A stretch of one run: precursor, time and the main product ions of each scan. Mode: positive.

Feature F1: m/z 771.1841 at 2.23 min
strong (>30%): 501.1572
medium (5-30%): 502.1574 397.1402 503.1591 756.3391 426.0893 500.8534 501.4106 334.0344 429.5039 454.1015 271.0168 475.1197
weak (<5%): 511.0596 315.0034 535.1365

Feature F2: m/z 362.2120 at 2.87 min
strong (>30%): 181.0493
medium (5-30%): 182.0509 137.0588 140.0454 250.0833 232.0765 171.0660 204.0820 142.0257 163.0735 242.0979 189.0884 155.0716 249.1135 245.0660 117.0695
weak (<5%): 123.0060 147.0437 185.1069 236.0689 327.1763 162.0950 191.0853 199.1062 244.0402 291.1638 145.0630 261.1524 298.1750 92.0224 99.1016 156.0820 85.0290 105.0708 127.0047 138.0689

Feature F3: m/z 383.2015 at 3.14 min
strong (>30%): 183.1493 156.1379
medium (5-30%): 184.1535 205.1306 157.1428
weak (<5%): 383.2045 381.1875 185.1521 183.1887 72.0821 178.1194 242.1754 173.0995 339.0870 211.0965 83.0539 330.2852 381.2188

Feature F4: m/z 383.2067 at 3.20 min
strong (>30%): 156.1383 183.1495
medium (5-30%): 381.1906 157.1408 184.1516 381.2266 181.0483 95.0871 211.0988 258.0886 195.1065 269.1011 189.1389 247.1315 365.1022 135.0578 137.0593 149.0927 151.1118 184.0761 267.1535 113.0261 137.1091 223.1288 291.9635 133.0495 207.1076 229.1175 93.0725 178.1244 245.0883 259.1518 325.2347 205.1315 308.9772 223.0929

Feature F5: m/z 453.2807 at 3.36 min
strong (>30%): 453.2813 451.2656
medium (5-30%): 451.2329 435.2626 167.0727 151.0749 155.1010 288.8038 165.0803 356.1129 257.1134 292.1946 158.0714 227.1261 177.0930 265.0449 114.0980 175.1177 250.1111 295.1602 147.0424 147.0808 280.0684 410.2529 217.1421 251.1124 259.0970 338.1783 433.2478
weak (<5%): 97.0251 207.0959 268.1665 283.1730 291.1913 352.1950 380.2130

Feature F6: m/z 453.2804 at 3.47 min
strong (>30%): 453.2836 451.2659
medium (5-30%): 451.2286 393.2218 149.0963 331.1908 121.1030 123.1121 173.0839 241.1447 367.1862 383.1310 293.1229 379.2061 125.0843 207.0988 449.8891 319.1968 332.0612 165.0931 177.0150 199.1465
weak (<5%): 135.0438 149.0550 151.0725 261.0818 283.1013 251.1210 394.2234 433.2257 221.0854 450.2716 392.2060 295.1512 387.0980 407.1498

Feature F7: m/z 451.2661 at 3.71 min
strong (>30%): 451.2659
medium (5-30%): 449.2155 449.2549 335.1832 415.2451 275.1598 433.2494 97.0643 123.0435 143.0933 251.1270 111.0427 335.1481 245.1449 318.8480 175.0701 355.1550 93.0685 135.0799 237.1472 253.1340 234.1330 265.1374 321.1956 373.1976 123.0789 159.1296 169.9697 334.9849 178.1294 393.1468 434.2696 131.0766 153.0886 164.0507 177.1237

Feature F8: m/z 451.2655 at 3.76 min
strong (>30%): 451.2652
medium (5-30%): 449.2481 434.2262 335.1846 189.1138 249.1496 123.0780 204.1517 261.1332 91.0527 245.1398 336.1984 339.2153 167.1110 251.0966 144.0311 133.1021 213.0851 283.1695 129.0550 193.1196 195.1034 213.1207 125.0951 151.0340 209.0866 349.1744 150.9867 194.1311 293.1396 359.2123 97.1036 151.0748 207.1145 286.0494 407.1342

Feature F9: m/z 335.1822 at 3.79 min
strong (>30%): 335.1810
medium (5-30%): 134.0919 141.0733 95.0501 167.0695 135.0738 147.0147 223.0210 282.0847 293.1552 123.0789 313.2085 225.1196 109.0289 129.0371 95.0870 145.1041 228.0994 289.1393 130.0708 209.0462 264.0873 265.0855 277.1026
weak (<5%): 149.0968

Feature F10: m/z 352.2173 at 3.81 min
strong (>30%): 352.2156 333.2072
medium (5-30%): 147.1210 247.0842 143.0672 181.0597 219.1273 121.1029 159.1121 251.1609 292.0957 192.1136 175.0254 350.2000 91.0566

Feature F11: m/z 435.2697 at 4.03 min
strong (>30%): 435.2732
medium (5-30%): 433.2572 433.2168 335.1825 263.0777 401.2153 419.2738 377.2306 389.1976 86.0958 167.0717 175.0975 240.1189 111.0784 182.0875 229.1436 418.0214 105.0723 121.0634 159.0769 207.0738 208.0742 255.0896 363.1786 373.2105 363.2242 112.0796 129.0688 133.9674 227.1299 267.0750 299.0905 317.1321 319.1492 336.1846 110.0398

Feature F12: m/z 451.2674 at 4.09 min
strong (>30%): 451.2675
medium (5-30%): 449.2509 309.1677 291.1583 245.1451 209.0769 251.1250 433.2538 335.1797 125.0945 209.1201 229.1443 277.1796 293.1340 252.1290 333.1693 189.1129 133.1035 349.2007 393.2277 121.1051 235.0927 319.1076 99.0444 261.1171 307.1201 93.0704 95.0823 167.0686 228.1355 246.1428 188.0938 127.0721 141.0913 107.0872 123.0806

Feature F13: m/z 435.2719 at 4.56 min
strong (>30%): 435.2709 227.1281
medium (5-30%): 109.1016 125.0958 399.2463 433.2533 319.1841 126.1014 217.1568 189.1122 230.1435 389.2179 228.1337 345.2058 229.0843 247.1283 335.1867 171.1064 229.1448 117.0725 141.0948 221.0853 144.0958 119.0820 276.1564 296.0953 261.1464 227.0873 237.1537 295.0031 417.2762
weak (<5%): 242.0859 305.0927 78.0430 125.0777 345.2909

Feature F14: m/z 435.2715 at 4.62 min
strong (>30%): 435.2729
medium (5-30%): 433.2546 125.0972 227.1261 119.0827 81.0677 133.1022 171.1011 263.0775 189.1133 321.7779 335.1877 151.0578 213.1318 107.0502 245.1396 417.2464 94.0394 160.9133 111.0617 178.1163 213.1114 359.1824 109.0634 141.0947 193.0980 214.0544 224.0484 433.1800 57.9474 83.0848 85.0623 99.0423 311.1855 420.2458 153.0887

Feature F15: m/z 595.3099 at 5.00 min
strong (>30%): 595.3065
medium (5-30%): 407.2063 209.0803 409.2197 593.2804 593.3313 151.0821 273.1032 415.2129 126.0974 183.1019 387.2224 347.2193 227.1318 190.1120 408.2053 435.1996 211.1234 185.1176 230.1430 86.0957 233.1143 246.1396 135.0737 135.0922 165.1288 210.1533 179.1088 291.1931 330.2090 355.1436 479.2005 188.0992 250.1518 297.1621 363.1898

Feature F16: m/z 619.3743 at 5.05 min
strong (>30%): 540.0059 475.9984 558.0168 619.3768 477.9855 227.1290 245.1396 617.3601
medium (5-30%): 209.1161 185.1313 285.9543 399.2365 204.9719 189.1153 541.0031 289.9554 395.2106 97.1026 153.0916 331.9542 350.2034 395.9730 413.9771 232.9279 193.1278 237.1410 292.9211 397.2118 125.9946 181.0945 309.9639 416.9716 503.5307 83.0901 107.0892 108.0848

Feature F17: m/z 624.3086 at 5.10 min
strong (>30%): 622.0292 624.3060
medium (5-30%): 540.0043 437.2102 209.0792 435.1986 558.0169 436.2013 475.9908 477.9900 227.1291 211.0931 393.9682 289.9499 413.9769 438.2152
weak (<5%): 415.9744 331.9532 541.0127 351.9655 247.9380 622.3884 246.9171 208.9643 204.9696 413.2163 168.0022 186.9620 291.9394 111.0867 189.1632 621.2914 289.1731 309.9492 478.9810 183.1032

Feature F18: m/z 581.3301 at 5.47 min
strong (>30%): 581.3307 579.3458
medium (5-30%): 393.2259 421.2189 149.1011 125.0956 167.1078 409.2229 247.1668 223.1335 454.2415 159.1196 133.1031 422.2233 428.2377 133.0355 301.6791 164.0762 227.1275 121.0621 209.1084 233.1164 391.2372 256.1754 265.1226 394.2235 107.0848 111.0796 123.0426 229.1382 235.1794 283.1997 394.1663 123.0768 150.0656 161.1336

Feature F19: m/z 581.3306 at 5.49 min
strong (>30%): 581.3298 393.2279
medium (5-30%): 579.3449 409.2211 578.3152 241.1554 125.0930 416.2688 195.0969 394.2328 191.1454 579.4321 213.2132 221.1175 109.0311 456.2278 380.2325 421.2234 211.0876 119.0830 287.0771 367.2053 379.2166 173.1191 519.3203 151.1134 277.1400 329.1752 395.2404 422.2220 257.2252 291.2321 317.1842 345.1570 269.1490 273.0608

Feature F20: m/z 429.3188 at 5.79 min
strong (>30%): 429.3174
medium (5-30%): 411.1713 202.0911 285.1433 393.1413 109.1059 313.2039 175.9777 277.1828 149.0908 135.0853 101.0560 111.0427 133.0924 131.9764 145.0078 176.9830 217.0745 235.1274 245.0349 341.1436 345.1572 413.7166 427.3521 91.0545 95.0831 139.1145 143.0838 173.0864 230.9172 332.2133 347.1922 201.1633 329.1811 249.1060 331.2144

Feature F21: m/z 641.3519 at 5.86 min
strong (>30%): 561.3978
medium (5-30%): 562.3997 639.3354 563.4037 125.0982
weak (<5%): 121.1030 197.0974 641.3602 123.0811 207.1417 227.1754 165.0880 215.1442 221.1129 331.3900 451.2306 562.2950 265.1600 253.1735 85.1009 126.0617 135.0460 163.1134 466.2851 475.2204 131.0926 153.0950 564.4095 261.2426 347.6778 217.1660 276.1958 401.0200 191.1436 381.3321 437.2322

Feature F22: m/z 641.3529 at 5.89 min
strong (>30%): 561.3984
medium (5-30%): 562.4016 639.3317 189.1121 239.1278 227.1294 121.0993 639.3688 563.4015 561.3062 151.0785 177.1156 387.3992 339.1961 371.2651
weak (<5%): 173.0796 197.0974 353.1539 229.1322 550.7737 165.1319 625.3799 97.0643 105.0767 175.1137 199.1106 317.1705 340.1660 405.2459 81.0659 95.0831 112.0860 127.0766 197.1268 402.2771 209.1528

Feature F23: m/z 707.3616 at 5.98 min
strong (>30%): 707.3615
medium (5-30%): 607.4170 227.1288 705.4425 203.1210 153.1256 153.0911 189.1136 184.0717 413.2233 99.0485 606.4230 125.0976 269.1643 279.2956 401.2566 167.1078 229.1642 362.1889 397.2191 535.2929 705.3944 193.0726 391.2027 689.3920 355.2805 187.1101 299.2077 371.2344 411.2415 691.4191 429.3156 587.5027 151.1091 155.1083 181.0829

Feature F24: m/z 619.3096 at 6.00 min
strong (>30%): 619.3083
medium (5-30%): 540.0056 617.3986 227.1301 477.9922 499.3581 290.9314
weak (<5%): 125.0985 415.9819 617.3657 245.1388 558.0126 213.1197 531.2498 397.2206 413.9749 291.9354 96.0915 287.9529 395.9677 405.2257 267.0002 475.9879 135.0829 259.1697 269.9430 371.9668 183.0640 277.2148 401.2467 312.9333 81.0724 109.1024 447.2325 107.0796 155.1478

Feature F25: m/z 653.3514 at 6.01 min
strong (>30%): 653.3502
medium (5-30%): 465.2453 437.2141 228.1286 221.1481 97.1000 365.1283 307.1476 651.3816 147.1164 473.3386 597.3690 131.0856 169.0461 221.1185 216.1490 227.1280 239.1231 466.2499 311.1863 323.1935 365.1924 207.0677 283.1457 400.2322 541.3079 157.0790 255.1433 273.1853 277.1162 435.3173 467.2668 153.0564 161.1278 189.1132 237.1592

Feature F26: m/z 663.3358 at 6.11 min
strong (>30%): 663.3345
weak (<5%): 227.1249 543.3879 661.4298 561.4047 413.2534 281.2290 563.4020 123.1164 125.0932 228.1343 306.2340 169.1207 172.1287 383.2101 564.3979 429.2454 661.3809 177.0905 135.0814 171.0986 171.1162 367.2386 605.3702 127.0742 189.1120 217.1464 367.2828 397.2225 422.1968 227.2069 412.2434 207.1157 245.1364 393.2967 562.3958

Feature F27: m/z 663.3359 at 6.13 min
strong (>30%): 663.3356
medium (5-30%): 543.3864
weak (<5%): 227.1275 561.3942 189.1128 413.2510 562.4085 95.0857 228.1296 544.3832 241.1445 171.1051 435.3189 213.1082 349.1531 395.2330 125.0943 427.2641 563.4017 327.2607 385.2220 454.3430 243.1214 158.0787 556.3136 184.0740 187.1118 197.1149 203.1939 305.1651 367.2986 395.2575 399.2519 408.2558 661.4283 89.0570

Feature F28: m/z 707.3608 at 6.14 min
strong (>30%): 707.3627
medium (5-30%): 705.4254 605.4176 607.4306 227.1292 606.4149 608.4324
weak (<5%): 587.4175 189.1196 135.0775 125.0937 153.0901 251.1260 341.1324 293.2062 704.4255 390.2615 173.0975 421.3358 672.8694 137.0598 211.0752 335.2131 409.1824 435.2831 126.0929 151.0874 223.0208 413.1941 499.2610 587.3381 151.1143 181.1239 269.1323 348.0711 95.0869

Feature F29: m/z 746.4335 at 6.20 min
strong (>30%): 227.2011 383.2045 649.4495
medium (5-30%): 384.2096 650.4523 228.2023 327.1421 746.4401 213.1137 651.4605 133.0856 267.1233 427.2112 245.1395 189.1125 325.2667 399.2384 177.1154 293.2127 385.2102 479.2448 326.2721
weak (<5%): 265.1573 744.4751 709.4173 467.3204 415.2561 229.1474 384.1684 398.2199 123.1121 386.2210 387.2328 397.0104 183.1716 279.2358

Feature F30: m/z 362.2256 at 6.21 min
strong (>30%): 129.0181
medium (5-30%): 139.0024 111.0088 185.0834 157.0140 130.0207 232.0759 281.2491 131.0241 136.0871 109.1028
weak (<5%): 97.1062 147.0292 222.0881 107.0521 113.0114 132.0199 133.0194 153.0871 217.0606 143.0712 109.0598 123.0811 176.9671 86.0939 138.9814 159.1221 282.0947 87.0099 181.0356 110.1066 135.0437 179.0768 140.0069 95.0859

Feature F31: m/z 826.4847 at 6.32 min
strong (>30%): 245.1381 227.1282 313.2734 483.3675
medium (5-30%): 826.4955 314.2793 484.3671 246.1464 184.0758 189.1105 255.2264 97.1007 228.1341 823.4547 515.2566 824.4644 133.1044 191.1044 354.1949 413.3197 515.3384 99.0422 190.1134 151.1139 153.0940 163.0650 163.1133 353.2473 393.2257 457.2556 495.2799 569.3366 299.2592 824.3936 95.0886 465.2604

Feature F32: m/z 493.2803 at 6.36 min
strong (>30%): 413.3231 184.0731
medium (5-30%): 414.3250 104.1026 125.0975 275.1838
weak (<5%): 117.0674 119.0816 307.1967 271.2470 161.1304 415.3300 416.3130 109.1017 160.9914 167.0845 177.0545 194.1060 231.1744 275.1376 250.1518 413.9191 99.0877 211.9470 281.1790 413.4744 181.0811 314.9235 362.2645 437.2185 111.0783 165.1646 223.0090 412.9311 147.1141 258.1071

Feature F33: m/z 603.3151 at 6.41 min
strong (>30%): 603.3161
medium (5-30%): 228.1349 397.2265 249.1118 171.1041 227.1287 483.3610 169.1969 245.1446 415.2410 421.2142 105.0710 187.1446 225.1794 135.0807 239.0822 550.2549 195.1396 333.2305
weak (<5%): 151.0784 99.0450 133.0951 310.2234 295.1601 325.0813 600.3180 225.0893 437.2937 121.1010 175.1009 213.1113 234.1239 319.3247 523.3702 121.0591 189.1003

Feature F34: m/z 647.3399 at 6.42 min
strong (>30%): 647.3406
weak (<5%): 527.3920 125.0948 133.0866 407.2951 189.1149 227.1322 644.3853 151.1124 171.1146 528.3895 545.4166 459.2779 439.3430 132.0496 189.0959 286.3249 333.1609 447.3873 645.4071 163.1170 366.2096 435.3350 265.1679 165.0920 199.1069 201.1573 337.2595 253.1498 188.1184 231.1320 254.1521 94.0721 419.1173 123.1120 127.1080

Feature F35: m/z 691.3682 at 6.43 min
strong (>30%): 691.3669
weak (<5%): 91.0545 133.0878 591.4344 227.1284 571.4203 245.1346 688.4433 689.4253 209.1211 221.1376 227.1559 134.0880 275.2099 323.1830 89.0583 195.0505 259.1769 485.3217 401.2214 411.2010 533.3455 572.4288 89.0833 217.1214 333.1686 461.2422 526.3778 205.1220 283.1191 450.3092 143.0845 181.0983 208.2178 433.3339 184.0650

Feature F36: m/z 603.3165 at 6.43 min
strong (>30%): 603.3127
medium (5-30%): 177.0870 227.1285 483.3647 415.2353 133.0827 125.0975 145.1038 85.1008 521.3140 89.0446 601.3620
weak (<5%): 279.0592 242.9166 307.1723 109.0996 601.5107 97.0643 511.2687 135.1147 601.4500 194.1282 235.2038 315.1898 99.0788 417.2725 89.0622 103.0352 131.0743 177.1182 179.1429 95.0772 139.0370 296.2181 422.3607 481.8024

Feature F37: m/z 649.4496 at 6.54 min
strong (>30%): 649.4498 647.3401
weak (<5%): 195.0980 133.0994 288.2051 491.3074 527.3952 647.2310 528.3969 646.4947 277.1848 463.2882 205.0833 333.1689 111.1212 155.1183 227.1247 349.1611 125.0961 184.0770 189.1126 203.1089 257.1869 371.2001 409.2153 529.3156 134.0979 178.1151 291.1743 129.0508 177.1077 179.0930 243.1741 535.2563 615.4128 81.0659

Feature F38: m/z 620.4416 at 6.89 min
strong (>30%): 620.4403
medium (5-30%): 540.0069 618.3278 558.0200 455.9837 477.9862 475.9950 617.3399 133.0859 227.1286 393.9736 173.0941 305.1719 125.9871 189.1102 242.9412
weak (<5%): 124.0949 237.0856 213.1285 331.9537 95.0791 97.1133 171.0982 197.1299 391.9706 333.1454 91.0514 133.1089 385.3007 414.0282 79.0045 223.1535 264.9246 320.1362 123.0832 338.1668

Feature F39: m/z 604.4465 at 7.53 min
strong (>30%): 604.4461
weak (<5%): 133.0854 347.1860 543.3723 263.1630 223.0891 329.1779 189.1103 111.0812 601.4485 427.3568 197.0775 227.1117 307.1820 529.4088

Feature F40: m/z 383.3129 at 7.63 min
strong (>30%): 383.3131
weak (<5%): 324.3217 214.2526 215.2541 381.3273 381.3900 322.3099 189.1466 131.0833 169.1268 321.1668 109.0892 111.0720 126.0615 230.9866 95.0519 124.0905 160.1183 366.4077 107.0858 134.0981 301.2805 326.3021

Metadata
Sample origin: Homo sapiens
MS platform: maXis
Study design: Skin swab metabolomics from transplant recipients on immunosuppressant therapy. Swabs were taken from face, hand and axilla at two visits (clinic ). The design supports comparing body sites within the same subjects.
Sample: extract: methanol 100%; method: reverse phase C18, ESI positive, maXis Impact HD; clinical group: transplant recipients, chronic illness; treatment: immunosuppressant therapy after organ transplant
Data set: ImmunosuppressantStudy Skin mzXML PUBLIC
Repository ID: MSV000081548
